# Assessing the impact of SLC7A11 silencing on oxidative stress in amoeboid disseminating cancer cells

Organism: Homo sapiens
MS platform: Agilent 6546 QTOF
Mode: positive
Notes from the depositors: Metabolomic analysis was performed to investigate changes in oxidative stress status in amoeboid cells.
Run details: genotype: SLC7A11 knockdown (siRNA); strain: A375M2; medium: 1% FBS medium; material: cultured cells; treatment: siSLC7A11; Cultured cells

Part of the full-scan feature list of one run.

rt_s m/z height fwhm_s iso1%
418 107.048 1.4e4 5 -
418 204.062 1.2e4 4 -
418 395.990 1.1e4 6 -
418 118.065 1.1e4 5 -
418 105.044 1.1e4 6 -
418 216.054 1.1e4 14 -
418 103.054 9.8e3 4 -
418 418.878 7.6e3 81 -
418 137.059 7.3e3 5 -
418 154.084 6.8e3 15 -
418 383.958 4.9e3 12 -
418 571.954 4.5e3 4 -
419 417.971 5.3e3 5 -
419 226.044 4.7e3 4 -
420 268.100 1.4e4 10 -
420 237.083 5.7e3 7 -
420 200.076 5.5e3 17 -
422 348.121 2.2e4 15 18
422 110.059 1.2e4 8 -
422 316.086 1.1e4 6 -
422 486.033 1.1e4 6 -
422 310.078 1.0e4 6 -
422 193.096 9.7e3 24 -
422 143.081 8.7e3 8 -
422 343.232 8.6e3 5 -
422 254.185 8.2e3 6 -
422 277.078 8.2e3 6 -
422 508.015 7.5e3 7 -
422 256.165 6.2e3 7 -
422 199.070 5.6e3 10 -
422 127.058 5.6e3 19 -
422 134.026 5.2e3 8 -
422 662.000 5.0e3 4 -
423 213.085 6.2e3 12 -
423 254.111 6.2e3 7 -
423 626.777 4.9e3 14 -
424 239.101 7.9e3 33 -
425 182.056 7.9e3 11 -
425 267.106 6.7e3 9 -
425 257.055 4.5e3 9 -
426 109.004 1.6e4 9 -
426 218.910 7.2e3 15 -
426 316.111 6.2e3 7 -
426 152.056 4.7e3 5 -
427 465.316 2.0e4 5 40
427 109.063 1.5e4 6 -
427 162.066 5.8e3 7 -
428 110.071 1.6e4 6 -
428 249.133 9.6e3 9 24
428 194.117 8.7e3 8 -
428 156.076 8.3e3 6 -
428 303.105 7.4e3 7 -
429 328.196 9.9e3 8 -
429 246.115 7.1e3 24 -
429 204.048 5.6e3 10 -
430 311.152 8.3e3 7 25
431 481.002 5.1e3 12 -
431 401.212 4.8e3 16 -
432 171.112 2.0e4 24 12
432 459.022 1.2e4 12 18
432 183.112 8.8e3 18 -
432 289.077 8.3e3 16 -
433 374.915 1.2e4 74 -
433 157.097 4.7e3 26 -
434 122.059 4.6e3 10 -
435 196.124 2.1e4 19 -
435 142.086 1.2e4 10 -
435 285.021 1.1e4 9 -
435 396.894 9.3e3 83 -
435 197.988 6.8e3 9 -
436 285.081 2.1e4 8 14
436 249.070 1.7e4 8 -
436 213.122 1.7e4 18 15
436 232.043 1.3e4 9 -
436 169.133 1.1e4 8 -
436 455.027 1.0e4 18 -
436 153.101 8.4e3 8 -
436 232.054 6.0e3 11 -
436 265.115 5.4e3 9 -
437 156.065 2.2e4 7 9
437 487.017 1.7e4 8 19
437 255.107 1.2e4 6 -
437 279.071 1.1e4 10 21
437 159.029 8.8e3 8 -
437 662.980 7.9e3 7 -
437 493.028 5.4e3 4 -
437 299.120 5.1e3 6 -
438 317.070 8.8e3 8 -
438 186.075 6.2e3 9 -
438 477.008 5.9e3 18 -
438 227.135 5.6e3 8 -
438 195.075 5.3e3 8 -
439 295.126 1.7e4 8 20
439 318.964 1.0e4 16 -
439 273.143 8.6e3 7 -
440 236.909 5.3e3 14 -
441 418.867 5.0e3 15 -
442 454.181 8.0e3 6 -
443 245.123 5.5e3 10 -
444 127.072 6.7e3 33 -
444 220.043 6.3e3 7 -
444 159.064 4.8e3 7 -
445 482.965 9.6e3 10 -
445 636.946 8.0e3 7 -
445 262.164 7.9e3 15 -
445 248.087 5.4e3 10 -
446 285.020 1.5e4 8 17
446 291.037 1.3e4 9 -
446 243.122 9.1e3 17 -
446 122.026 7.8e3 6 -
446 445.007 6.1e3 6 -
446 160.042 5.8e3 6 -
446 198.962 5.4e3 14 -
446 103.020 5.0e3 6 -
446 125.070 4.6e3 21 -
446 707.049 4.5e3 4 -
447 186.057 1.0e4 7 -
447 197.989 9.9e3 8 -
447 471.039 5.8e3 7 -
447 498.931 5.2e3 15 -
447 296.121 5.2e3 6 -
447 658.925 5.1e3 11 -
447 194.103 4.9e3 13 -
448 311.054 1.2e4 7 -
448 110.059 1.1e4 18 -
448 508.997 9.5e3 7 21
448 662.980 9.1e3 6 -
448 143.081 8.6e3 21 -
448 524.964 6.0e3 8 -
448 322.136 5.7e3 4 -
448 684.959 4.6e3 9 -
449 317.070 1.0e4 8 -
449 330.128 7.4e3 12 -
450 273.029 1.9e4 12 -
450 109.942 8.1e3 50 -
451 199.941 5.1e3 24 -
452 253.115 2.1e4 8 16
452 122.080 5.8e3 13 -
452 470.964 4.5e3 8 -
453 160.075 1.2e4 7 -
453 319.026 6.4e3 17 -
453 624.948 4.7e3 14 -
453 154.085 4.6e3 7 -
454 127.061 1.4e4 11 -
454 448.984 1.2e4 10 19
454 153.995 6.2e3 10 -
454 469.140 6.1e3 6 -
454 124.075 4.7e3 14 -
455 122.096 1.7e4 8 16
455 259.061 1.1e4 21 -
455 282.892 6.8e3 159 -
456 247.084 1.4e4 7 -
456 200.138 6.1e3 8 -
456 254.185 4.9e3 6 -
457 273.143 1.1e4 6 21
457 227.137 1.1e4 5 -
457 225.122 5.0e3 5 -
458 200.091 1.5e4 6 -
458 117.931 1.4e4 42 -
458 744.211 5.2e3 13 35
459 236.909 5.3e3 28 -
460 118.947 7.9e3 60 -
460 169.096 7.6e3 7 -
460 626.770 6.2e3 43 -
460 148.970 5.6e3 5 -
460 321.872 4.5e3 12 -
461 180.929 1.9e4 68 -
461 146.972 7.8e3 7 -
461 326.870 5.9e3 9 -
461 104.950 5.5e3 7 -
462 196.916 1.2e4 51 -
462 158.968 7.7e3 59 -
464 218.054 1.1e4 5 -
464 397.207 6.1e3 10 -
465 298.869 1.5e4 162 -
465 198.073 5.4e3 12 -
465 497.166 4.9e3 4 -
466 102.942 7.1e3 24 -
466 242.130 5.5e3 4 -
468 239.966 1.2e4 215 20
468 477.008 6.2e3 13 -
469 325.185 1.0e4 8 26
469 379.233 5.1e3 7 -
469 376.903 4.7e3 26 -
471 196.124 1.1e4 6 -
471 423.959 5.3e3 12 -
472 213.122 2.3e4 12 -
472 401.977 1.3e4 12 15
472 285.081 1.3e4 12 -
472 210.049 1.3e4 12 -
472 169.133 1.1e4 12 -
472 165.030 9.2e3 7 -
472 417.943 7.6e3 11 -
472 153.101 7.5e3 6 -
472 364.018 6.3e3 11 31
472 101.038 5.5e3 10 -
472 279.073 5.2e3 8 -
472 577.939 5.1e3 12 -
472 198.962 5.0e3 27 -
472 144.065 4.9e3 15 -
473 142.086 1.7e4 12 12
473 167.080 1.6e4 12 -
473 455.027 1.4e4 13 16
473 188.067 1.1e4 10 19
473 503.209 5.7e3 6 -
473 555.958 5.5e3 10 -
473 630.989 5.1e3 13 -
473 266.112 5.1e3 13 -
473 117.057 4.8e3 13 -
474 485.356 1.2e4 11 36
475 126.936 1.2e4 31 -
475 465.162 5.9e3 6 -
475 200.090 5.3e3 6 -
475 198.464 4.6e3 12 -
475 572.857 4.5e3 15 -
476 468.279 1.1e4 5 -
476 313.223 4.9e3 6 -
476 449.221 4.5e3 8 -
477 376.128 8.3e3 14 -
477 396.885 7.1e3 27 -
478 261.089 9.5e3 6 -
478 245.185 6.7e3 9 -
479 100.075 9.9e3 9 -
479 224.088 6.2e3 6 -
479 160.096 5.7e3 6 -
479 104.049 4.7e3 11 -
480 258.072 1.9e4 11 -
480 456.008 1.7e4 8 16
480 128.001 9.6e3 8 -
480 609.990 9.4e3 8 -
480 631.969 8.9e3 8 -
480 477.173 8.9e3 4 -
480 256.152 8.8e3 5 -
480 396.897 8.5e3 23 -
480 471.974 8.1e3 9 -
480 418.050 7.2e3 9 -
480 647.935 6.5e3 8 -
480 653.952 6.4e3 8 -
480 440.041 6.2e3 8 -
480 462.024 6.0e3 8 -
480 477.990 5.0e3 8 -
480 483.190 5.0e3 4 -
480 418.062 4.8e3 7 -
480 420.037 4.8e3 6 -
480 341.911 4.5e3 7 -
481 450.810 8.4e3 7 -
481 496.165 7.4e3 11 -
482 174.148 1.4e4 8 -
482 196.916 1.1e4 16 -
482 357.975 8.2e3 15 -
482 343.986 7.0e3 13 -
482 277.124 4.7e3 7 -
483 176.979 5.1e3 11 -
484 140.106 1.6e4 5 -
484 113.070 1.5e4 6 -
484 143.081 1.4e4 6 -
484 110.059 1.0e4 8 -
484 231.083 7.3e3 4 -
484 101.070 6.8e3 5 -
484 465.126 5.7e3 14 -
484 384.770 4.8e3 5 -
485 254.184 7.3e3 7 -
485 114.090 7.2e3 7 -
485 181.096 5.3e3 5 -
485 197.127 4.6e3 8 -
486 631.073 2.2e4 20 -
486 653.060 1.5e4 4 24
486 844.990 9.4e3 4 -
486 277.095 5.7e3 13 -
486 521.332 4.9e3 8 -
487 1255.133 6.7e3 4 55
488 890.249 2.1e4 16 -
488 904.216 1.8e4 17 47
488 1042.231 1.6e4 15 -
488 269.055 1.4e4 6 -
488 1080.177 1.2e4 17 -
488 295.127 1.1e4 11 -
488 199.070 9.1e3 13 -
488 247.073 7.6e3 16 -
488 1512.304 6.1e3 13 -
488 1066.206 5.8e3 16 -
488 1475.353 5.7e3 4 -
488 1496.336 5.7e3 15 -
488 1385.386 5.1e3 8 -
488 179.048 5.1e3 16 -
488 907.215 4.6e3 16 -
489 295.073 6.8e3 15 -
489 332.106 5.4e3 14 -
489 259.037 5.3e3 10 -
489 141.101 5.2e3 5 -
489 1322.377 5.0e3 13 -
489 433.693 4.5e3 9 -
490 1063.208 1.8e4 17 44
490 823.009 1.7e4 11 -
490 302.195 1.4e4 7 -
490 459.124 1.4e4 18 -
490 102.091 1.1e4 8 -
490 1085.182 8.0e3 9 -
490 632.071 6.6e3 16 -
490 632.077 6.4e3 19 -
490 561.194 6.1e3 12 -
490 418.107 5.3e3 6 -
490 243.182 5.2e3 5 -
490 123.116 5.0e3 6 -
491 144.065 1.2e4 6 -
491 474.088 9.9e3 18 -
491 473.087 9.0e3 18 -
491 116.034 6.2e3 7 -
491 1082.175 6.1e3 16 64
491 1117.121 6.0e3 17 -
491 490.158 5.8e3 13 -
491 1277.116 5.5e3 17 -
491 263.099 5.2e3 7 -
491 925.191 4.5e3 17 -
492 213.535 1.2e4 18 -
492 650.049 1.1e4 18 -
492 537.183 1.1e4 13 -
492 410.097 9.7e3 18 -
492 1101.153 9.5e3 18 52
492 601.331 6.1e3 10 -
492 598.192 5.7e3 14 -
492 434.010 4.5e3 10 -
493 433.383 2.1e4 15 -
493 376.115 1.9e4 12 23
493 1044.231 9.3e3 15 -
493 891.250 8.1e3 16 46
493 112.021 6.8e3 14 -
493 433.577 6.0e3 15 77
493 1065.199 5.7e3 16 -
493 136.038 5.4e3 17 -
493 1514.307 5.1e3 15 -
493 433.512 5.0e3 10 -
493 1299.422 4.5e3 11 -
493 140.016 4.5e3 14 -
493 188.036 4.5e3 16 -
493 1497.334 4.5e3 14 -
494 127.062 2.3e4 16 -
494 889.246 1.7e4 17 -
494 313.083 1.6e4 16 26
494 1300.396 1.5e4 6 41
494 1335.340 1.2e4 14 55
494 128.033 1.1e4 15 -
494 129.065 9.8e3 16 -
494 1319.371 9.3e3 14 73
494 398.097 7.9e3 15 -
494 433.485 7.9e3 10 49
494 129.995 7.5e3 15 -
494 433.533 7.0e3 14 53
494 433.585 6.7e3 6 88
494 1217.188 6.5e3 16 -
494 156.010 6.5e3 15 -
494 162.021 5.8e3 17 -
494 1298.899 5.6e3 10 239
494 867.324 5.4e3 14 -
494 1601.942 5.2e3 9 98
494 433.552 4.9e3 12 -
494 102.054 4.8e3 15 -
494 257.075 4.7e3 16 -
494 229.063 4.6e3 13 -
494 172.042 4.6e3 17 -
495 130.049 2.3e4 16 -
495 1473.355 1.7e4 9 44
495 259.073 1.5e4 10 -
495 230.047 1.5e4 16 21
495 258.089 1.5e4 15 30
495 373.108 1.3e4 15 25
495 239.084 1.3e4 16 -
495 142.031 1.2e4 15 -
495 433.409 1.0e4 15 -
495 1474.357 1.0e4 10 40
495 433.434 9.2e3 14 46
495 233.058 8.4e3 15 -
495 1511.302 8.2e3 15 72
495 108.044 7.5e3 15 -
495 114.000 7.1e3 15 -
495 231.042 6.3e3 15 -
495 1515.465 6.2e3 4 -
495 361.114 6.2e3 8 -
495 183.058 5.7e3 9 -
495 1513.959 5.7e3 7 125
495 145.060 5.3e3 14 -
495 289.087 4.8e3 9 -
495 213.068 4.7e3 14 -
496 160.042 1.8e4 16 -
496 906.216 1.2e4 16 -
496 433.506 8.5e3 11 -
496 1043.229 8.4e3 15 -
496 1495.334 7.8e3 15 -
496 460.120 6.3e3 16 -
496 474.098 6.2e3 18 -
496 434.095 4.8e3 9 -
497 384.770 1.2e4 7 -
497 441.330 1.0e4 6 -
497 266.094 4.6e3 16 -
497 130.031 4.5e3 13 -
498 909.226 1.0e4 18 -
498 633.060 9.8e3 18 -
498 530.188 9.5e3 6 -
498 1085.189 8.2e3 18 53
498 844.997 5.4e3 10 -
